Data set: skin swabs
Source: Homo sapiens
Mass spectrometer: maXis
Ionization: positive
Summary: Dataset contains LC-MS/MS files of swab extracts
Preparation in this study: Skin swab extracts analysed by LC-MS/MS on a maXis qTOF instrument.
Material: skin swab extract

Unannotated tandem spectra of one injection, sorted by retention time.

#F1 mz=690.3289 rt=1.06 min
- INTENSE (over 20%): 374.1476,449.2196,485.1927
- MODERATE (5 to 20%): 206.1413,230.0449,244.0849,244.1257,262.1002,273.0834,280.0625,288.0856,344.1539,347.1485,375.1556,388.1744,408.1135,450.2331,451.2184,465.1798,486.1964,487.1907,488.1779

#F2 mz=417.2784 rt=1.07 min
- INTENSE (over 20%): 212.1438
- MODERATE (5 to 20%): 202.0821,207.1415,211.1464,212.0521,226.1278,228.1198,355.2231

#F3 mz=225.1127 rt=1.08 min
- INTENSE (over 20%): 85.1010,123.0497,142.0170,152.0653,182.0804,183.9365,184.9816,188.1301,206.1367,208.0898,213.0761,214.0804

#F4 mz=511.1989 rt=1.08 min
- INTENSE (over 20%): 213.0423,242.0431,260.0539,261.0559,390.1201,465.1840,467.1818
- MODERATE (5 to 20%): 185.9865,206.1396,230.0455,231.0201,255.0670,268.0563,276.0658,304.0448,304.1879,307.1902,373.1088,429.1577,463.1751,465.1411,466.1925

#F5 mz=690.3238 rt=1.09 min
- INTENSE (over 20%): 244.0869,262.1005,280.0583,374.1448,449.2138,485.1906,486.1970,487.1948
- MODERATE (5 to 20%): 215.0765,226.0702,272.0792,282.0660,285.1077,298.0692,319.1741,333.1284,344.1414,356.1348,375.1574,470.1411,485.2553,488.1961

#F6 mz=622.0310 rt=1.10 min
- INTENSE (over 20%): 622.0278
- MODERATE (5 to 20%): 227.9269,290.9230,393.9708,457.9810,539.9996,558.0121
- FAINT (up to 5%): 225.9259,228.1201,228.9077,246.9242,248.9198,248.9771,266.9738,269.9304,276.0451,287.9540,291.9272,411.9822,413.9867,455.9802,494.0302

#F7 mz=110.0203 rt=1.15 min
- INTENSE (over 20%): 88.5101,96.0094,98.5161,99.5195,110.0201
- MODERATE (5 to 20%): 98.5834

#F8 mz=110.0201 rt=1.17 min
- INTENSE (over 20%): 90.0074,110.0213
- FAINT (up to 5%): 98.0086

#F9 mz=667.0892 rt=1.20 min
- INTENSE (over 20%): 622.0305
- MODERATE (5 to 20%): 167.9379,212.9024,228.1117,330.0209,413.9757,414.9616,466.9756,475.9896,539.9956,540.1154,590.0706,623.0334
- FAINT (up to 5%): 243.9513,333.9444,345.9745,351.9547,455.9754,457.9857,477.9899,558.0110,647.1905

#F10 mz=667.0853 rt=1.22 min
- INTENSE (over 20%): 622.0316,623.0291
- MODERATE (5 to 20%): 203.9676,205.0995,229.9232,248.9725,268.9784,287.9507,288.1013,308.9466,324.0988,332.0256,411.9952,455.9917,475.9972,477.9860,479.9691,488.1479,540.0005,541.0067,570.1638,572.9749

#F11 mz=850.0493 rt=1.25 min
- INTENSE (over 20%): 228.1191,230.1217,807.9954,808.9887,850.0509
- MODERATE (5 to 20%): 212.9115,227.9281,259.9546,300.8883,319.9292,343.9010,438.7957,443.1095,565.9643,568.2156,571.2207,583.9789,603.9766,613.0111,616.9557,676.0121,812.8890

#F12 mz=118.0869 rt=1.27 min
- INTENSE (over 20%): 118.0855
- MODERATE (5 to 20%): 108.1127

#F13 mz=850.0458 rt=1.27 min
- INTENSE (over 20%): 228.1151,808.0086,850.0488
- MODERATE (5 to 20%): 288.9531,299.9211,344.9818,356.0665,403.0133,421.9964,424.6580,451.9338,523.9575,537.8806,639.8527,676.0086,737.9104,738.9439,760.8853,784.9091,839.8625,840.8509
- FAINT (up to 5%): 811.5661

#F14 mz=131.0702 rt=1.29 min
- INTENSE (over 20%): 84.9640,95.0460,113.0583,113.9634,131.0719
- MODERATE (5 to 20%): 96.0514

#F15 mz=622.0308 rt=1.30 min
- INTENSE (over 20%): 622.0264
- MODERATE (5 to 20%): 351.9612,477.9903
- FAINT (up to 5%): 250.9089,267.9883,289.9323,290.9258,291.9327,333.9498,393.9684,395.9641,415.9595,434.9637,455.9862,456.9816,457.9852,475.9894,501.9255,521.5034,539.9887,557.9987,616.7212

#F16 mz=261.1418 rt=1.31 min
- INTENSE (over 20%): 198.9219,200.1998,217.1641,219.9169,227.1069,231.1088,253.1479

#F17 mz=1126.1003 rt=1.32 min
- INTENSE (over 20%): 188.0652,205.0961,206.0983,922.0255,923.0107
- MODERATE (5 to 20%): 228.1211,433.2439,522.8360,596.7762,789.9857,791.0227,825.4346,827.1672,884.7385,908.5863,922.9628,943.9708,971.2059,1010.6107,1039.8750,1054.4619,1055.0186

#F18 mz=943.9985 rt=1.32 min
- INTENSE (over 20%): 943.9872
- MODERATE (5 to 20%): 188.0629,247.0776,306.8533,327.7809,592.0117,595.9185,607.9259,679.5643,726.8792,753.9042,803.6436,824.0697,847.7589,854.0509
- FAINT (up to 5%): 743.0343

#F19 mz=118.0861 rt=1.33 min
- INTENSE (over 20%): 118.0858
- FAINT (up to 5%): 100.1625

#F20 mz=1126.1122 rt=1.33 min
- INTENSE (over 20%): 188.0693,205.0936,922.0092
- MODERATE (5 to 20%): 206.1431,243.0810,321.9323,339.9456,443.9903,540.2476,587.7067,624.0275,705.9533,747.1446,792.0063,806.8003,825.7164,922.8818,923.0048
- FAINT (up to 5%): 569.8695,573.2811,944.0034,1056.7954

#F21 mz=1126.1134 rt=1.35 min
- INTENSE (over 20%): 188.0692,205.0959
- MODERATE (5 to 20%): 170.0577,189.0767,206.1020,243.0876,750.8044,758.9438,882.6990,922.0140,922.0706,923.0129
- FAINT (up to 5%): 228.1194,229.1254,414.7710,677.9790,694.6742,729.8425,924.0369,977.5349,997.8177

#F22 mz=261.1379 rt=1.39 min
- INTENSE (over 20%): 132.1056,244.0767,261.1355
- MODERATE (5 to 20%): 142.9491,154.9268,196.9146,243.0334

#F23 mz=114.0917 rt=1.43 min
- INTENSE (over 20%): 114.0912,114.1265
- MODERATE (5 to 20%): 113.0237,113.0580,114.1110

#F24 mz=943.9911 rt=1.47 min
- INTENSE (over 20%): 228.1292,386.0119,411.9144,412.8050,431.8167,526.0244,607.1231,688.7899,761.8383,943.9958
- MODERATE (5 to 20%): 205.0984,587.8487,607.0411,759.1987,852.6143

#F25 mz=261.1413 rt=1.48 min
- INTENSE (over 20%): 130.0534,133.1023,195.9597
- MODERATE (5 to 20%): 244.1329

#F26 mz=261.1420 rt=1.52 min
- INTENSE (over 20%): 132.1323,148.0883,151.0829,164.9226,165.0572,188.0002,198.1117,220.9617,243.1427,245.0835
- MODERATE (5 to 20%): 245.8417

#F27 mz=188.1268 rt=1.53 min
- INTENSE (over 20%): 119.9781,128.9517,158.9656,170.1192

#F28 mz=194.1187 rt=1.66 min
- INTENSE (over 20%): 194.1181
- MODERATE (5 to 20%): 175.0216

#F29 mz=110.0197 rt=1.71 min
- INTENSE (over 20%): 98.0140,99.9474

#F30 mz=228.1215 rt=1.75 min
- INTENSE (over 20%): 228.1186
- MODERATE (5 to 20%): 96.9560,141.9562,145.9280,167.0698,182.9856,186.9575,198.0271,211.1701,225.8620
- FAINT (up to 5%): 128.9479

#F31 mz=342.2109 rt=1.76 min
- INTENSE (over 20%): 107.0854,157.0766,175.0989,186.0402,226.8137,251.1416,297.1621,298.1426,323.1433

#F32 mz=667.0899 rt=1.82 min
- INTENSE (over 20%): 622.0309
- MODERATE (5 to 20%): 191.0160,223.9242,267.9518,290.0134,314.9731,331.9530,455.9857,475.9938,496.1107,540.0029,621.9489,622.8436,623.0239,623.0513,624.0309
- FAINT (up to 5%): 191.9583,228.8926,421.0999,427.0155,622.0958,664.2758

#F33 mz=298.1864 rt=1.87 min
- INTENSE (over 20%): 253.1253,254.1290,283.1696,298.1826
- MODERATE (5 to 20%): 103.0407,117.0891,121.0863,131.0665,132.0722,171.1284,232.9058,235.1037,239.2384,257.2448,259.1624,263.1773,263.9629,272.0654,290.1392,296.1684
- FAINT (up to 5%): 254.8027

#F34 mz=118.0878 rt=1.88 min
- INTENSE (over 20%): 117.0290,118.0865,118.1239

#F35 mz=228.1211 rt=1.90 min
- INTENSE (over 20%): 111.1158,114.9729,119.9762,128.9601,144.9935,190.0460,204.9607

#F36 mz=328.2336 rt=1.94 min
- INTENSE (over 20%): 283.1713,284.1763,328.2342
- MODERATE (5 to 20%): 118.1001,133.0878,224.0810,247.1193,248.1518,261.9232,268.1122,283.2475,286.0093,292.0709,326.2166
- FAINT (up to 5%): 116.0689

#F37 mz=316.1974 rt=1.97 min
- INTENSE (over 20%): 103.0399,175.0977,188.0692,263.1508,264.1558
- MODERATE (5 to 20%): 87.0407,95.0494,149.0589,150.0629,275.0429,285.2437,288.1398,298.1495,303.8461,304.7492,314.1752
- FAINT (up to 5%): 176.0857,304.0552,305.7617

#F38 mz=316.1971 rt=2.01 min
- INTENSE (over 20%): 87.0641,103.0793,130.0864,175.0950,227.1699,263.1479,263.1793,297.1511,316.1991
- MODERATE (5 to 20%): 117.0921,133.0739,176.0957,189.0874,264.1493,279.1481,297.1963,299.1613,300.1715

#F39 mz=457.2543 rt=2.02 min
- INTENSE (over 20%): 240.1189
- MODERATE (5 to 20%): 145.0886,199.1107,241.1119,249.0594,264.1763,298.1719,308.2498,322.7938,373.1830,397.0306,399.0750,403.9159,424.1836,454.1361,454.2454,455.2632
- FAINT (up to 5%): 341.1756,354.1582,415.9819,428.0194

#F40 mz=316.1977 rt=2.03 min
- INTENSE (over 20%): 263.1496
- MODERATE (5 to 20%): 103.0281,103.0763,131.0750,133.0839,175.0876,214.0472,216.1190,222.8722,230.0220,265.0688,269.1514,281.1588,288.0756,290.0749,297.1705,297.6922,297.9240,298.1784,299.9021
- FAINT (up to 5%): 212.2317,297.0247

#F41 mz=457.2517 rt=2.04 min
- INTENSE (over 20%): 240.1185
- MODERATE (5 to 20%): 115.0881,228.1172,231.1571,241.1295,242.1258,250.0591,256.1160,269.1612,270.9921,308.1958,344.1647,379.1154,409.0502,454.8928
- FAINT (up to 5%): 212.0381,240.0041,240.0732,240.1852,272.8566,281.1482,417.8571

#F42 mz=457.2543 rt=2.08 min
- INTENSE (over 20%): 240.1193
- MODERATE (5 to 20%): 228.1225,241.1238
- FAINT (up to 5%): 97.0647,127.0760,186.0823,192.8458,194.1037,198.0928,207.1189,220.1477,240.0597,282.1429,285.1467,299.0996,347.1794,352.2311,357.2612,361.2182,421.9644,438.0068,442.2454

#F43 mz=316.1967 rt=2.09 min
- INTENSE (over 20%): 103.0425,116.0740,133.0848,175.0902,175.1179,207.0883,251.1476,263.1505,282.1176,284.1683,297.1801,298.1740,299.1990,310.1017
- MODERATE (5 to 20%): 166.0224,279.1316,297.1545,297.6945,298.2475
- FAINT (up to 5%): 299.3216

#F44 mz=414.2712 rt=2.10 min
- INTENSE (over 20%): 414.2676
- MODERATE (5 to 20%): 86.0605,176.1233,202.1386,308.2224,376.0347,411.6646
- FAINT (up to 5%): 107.0809,229.1163,264.1801,283.1782,308.1795,311.1347,323.0901,325.2133,361.0258,377.0241,394.2010,395.2548,412.4519

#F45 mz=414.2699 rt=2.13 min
- INTENSE (over 20%): 414.2685
- MODERATE (5 to 20%): 220.1535,228.1241,264.1786
- FAINT (up to 5%): 97.0679,132.1045,159.1174,202.1479,222.1533,228.2625,229.1586,231.0989,243.1311,281.1029,282.0979,309.2123,338.1749,342.1705,356.2515,363.1961,396.2531,407.1824

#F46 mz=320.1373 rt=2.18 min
- INTENSE (over 20%): 261.1302,320.1395
- MODERATE (5 to 20%): 110.0700,173.1282,202.1274,215.0799,227.0943,236.8947,245.0592,249.0058,259.9460,264.1346,267.1587,274.1135,278.1630,287.1055,318.2249
- FAINT (up to 5%): 190.1059

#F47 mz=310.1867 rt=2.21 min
- INTENSE (over 20%): 103.0388,310.1859
- MODERATE (5 to 20%): 89.0514,114.0900,132.0639,189.1373,194.1788,211.1019,239.1409,240.9834,265.1387,282.1864,291.1756,294.1711,295.1838
- FAINT (up to 5%): 158.0579,188.1335,195.1209,245.1145,280.1733

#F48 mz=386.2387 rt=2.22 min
- INTENSE (over 20%): 341.1783,386.2336
- MODERATE (5 to 20%): 129.0535,133.0869,147.0647,174.1080,207.1184,219.1182,224.1681,228.1266,231.1730,239.1572,275.1425,297.1597,307.1785,342.1765,343.1896,350.1664,356.0303,384.2211
- FAINT (up to 5%): 355.7386,357.1980

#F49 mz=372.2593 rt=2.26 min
- INTENSE (over 20%): 327.2011,354.2149,372.2575
- MODERATE (5 to 20%): 116.0683,133.0845,177.1110,336.2001,355.2229
- FAINT (up to 5%): 97.0687,160.0876,161.1064,178.1075,191.0929,235.1193,278.1588,327.2452,328.1932,328.2430,337.1995,341.2010,355.1635,357.2187

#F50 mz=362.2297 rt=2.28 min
- INTENSE (over 20%): 132.1006,187.1065,188.1264,197.0933,206.1397,299.1569,317.1668
- MODERATE (5 to 20%): 92.0588,152.1048,170.1092,171.1185,172.1212,183.1129,259.1987,297.0965,305.1337,305.1532,307.1663,318.1679,319.1914,354.2215,355.1796

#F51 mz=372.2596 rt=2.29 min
- INTENSE (over 20%): 327.1989,354.2126,372.2582
- MODERATE (5 to 20%): 91.0628,133.0837,316.0367,327.2547,328.2074,329.2083,356.1698
- FAINT (up to 5%): 103.0387,177.1104,178.1194,191.0867,218.1450,220.1375,231.1642,283.1751,318.1747,326.2182,357.2007,357.2325

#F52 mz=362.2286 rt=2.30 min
- INTENSE (over 20%): 103.0556,187.1166,188.1339,192.0998,229.0762,260.1918,282.1752,299.1622,305.1520,317.1662,360.1712

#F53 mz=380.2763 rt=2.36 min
- INTENSE (over 20%): 187.1440,188.1286,205.1521,205.2027,206.1608,233.0660,251.1136,317.2058,335.2147,336.2200
- MODERATE (5 to 20%): 213.1239,258.1275,336.1653,339.0185,378.1991

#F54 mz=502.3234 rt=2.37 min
- INTENSE (over 20%): 502.3204
- MODERATE (5 to 20%): 220.1592,264.1790,308.2097
- FAINT (up to 5%): 95.0506,114.0867,133.1039,143.0852,156.0639,157.1003,182.0831,191.1099,258.8491,265.1502,270.1339,279.1620,316.1992,345.8773,352.2309,396.2792,415.2148,499.3102

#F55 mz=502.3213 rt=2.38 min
- INTENSE (over 20%): 502.3217
- MODERATE (5 to 20%): 220.1569,264.1796
- FAINT (up to 5%): 95.0532,101.0555,105.0322,133.0694,147.1153,149.0954,219.1374,221.1611,229.1224,245.1481,266.1390,270.1310,287.1668,294.1700,308.2079,308.6872,309.2115,316.8514,344.7006

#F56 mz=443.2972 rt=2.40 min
- INTENSE (over 20%): 248.1525,398.2365,399.2343
- MODERATE (5 to 20%): 88.1061,117.0698,160.0948,190.1098,204.1236,220.1561,264.1798,270.1220,292.1744,370.2342,370.2632,380.2254,400.2348,428.2369,443.3033
- FAINT (up to 5%): 116.0741,352.2383,364.1628,398.2906

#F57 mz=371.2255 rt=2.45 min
- INTENSE (over 20%): 133.0856,371.2202
- MODERATE (5 to 20%): 89.0603,177.1146
- FAINT (up to 5%): 102.0902,130.0863,131.0712,132.1018,136.0724,178.1156,179.1265,221.1521,263.1491,265.1624,281.1611,297.0874,310.1784,327.1949,331.1789,353.2090,354.2168,369.2828

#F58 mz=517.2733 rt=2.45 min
- INTENSE (over 20%): 270.1329
- MODERATE (5 to 20%): 109.0639,129.0558,157.0838,183.1002,185.1003,197.1369,224.1021,252.1228,271.1319,317.1834,340.1479,345.0926,389.0015,404.1384,423.0988,437.2270,458.8534,470.2926,498.3000,515.2134,515.2676

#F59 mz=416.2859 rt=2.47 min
- INTENSE (over 20%): 371.2286,416.2850
- MODERATE (5 to 20%): 177.1109,372.2295
- FAINT (up to 5%): 90.0651,129.0985,133.0840,239.1464,241.9699,283.1751,327.1956,370.2409,375.8124,398.2348

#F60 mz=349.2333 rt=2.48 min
- INTENSE (over 20%): 89.1110,185.1422,303.1361
- MODERATE (5 to 20%): 120.0810,129.0703,132.0993,149.0553,206.1350,217.1267,219.1726,292.0829,303.2196,305.1429,325.7995
- FAINT (up to 5%): 321.6967,325.7541,328.8770

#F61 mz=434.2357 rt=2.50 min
- INTENSE (over 20%): 228.1215,434.2362
- MODERATE (5 to 20%): 130.0482,146.9009,175.0955,178.1251,188.1255,202.1062,246.1143,251.0714,261.1364,274.0667,295.0177,307.1645,371.2246,378.8965,387.2048,389.2123,416.0346,418.1882,432.2098,432.2785

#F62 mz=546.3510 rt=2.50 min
- INTENSE (over 20%): 546.3488
- MODERATE (5 to 20%): 83.0466,105.0451,144.0436,195.1006,204.1218,219.1390,264.1820,272.1470,302.1343,308.2061,343.2015,383.0709,401.0493,407.2005,463.2983,479.5772,527.2866,530.2021,536.1729,541.3630,543.2114

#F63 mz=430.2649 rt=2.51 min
- INTENSE (over 20%): 385.2072,430.2634
- MODERATE (5 to 20%): 103.0404,206.1378,228.1214,279.1415,386.2098,412.2134,412.2492
- FAINT (up to 5%): 120.0544,134.0869,221.1363,229.1265,263.1628,264.1783,333.9158,341.1798,354.1825,368.9228,374.9378,389.1775,413.2661
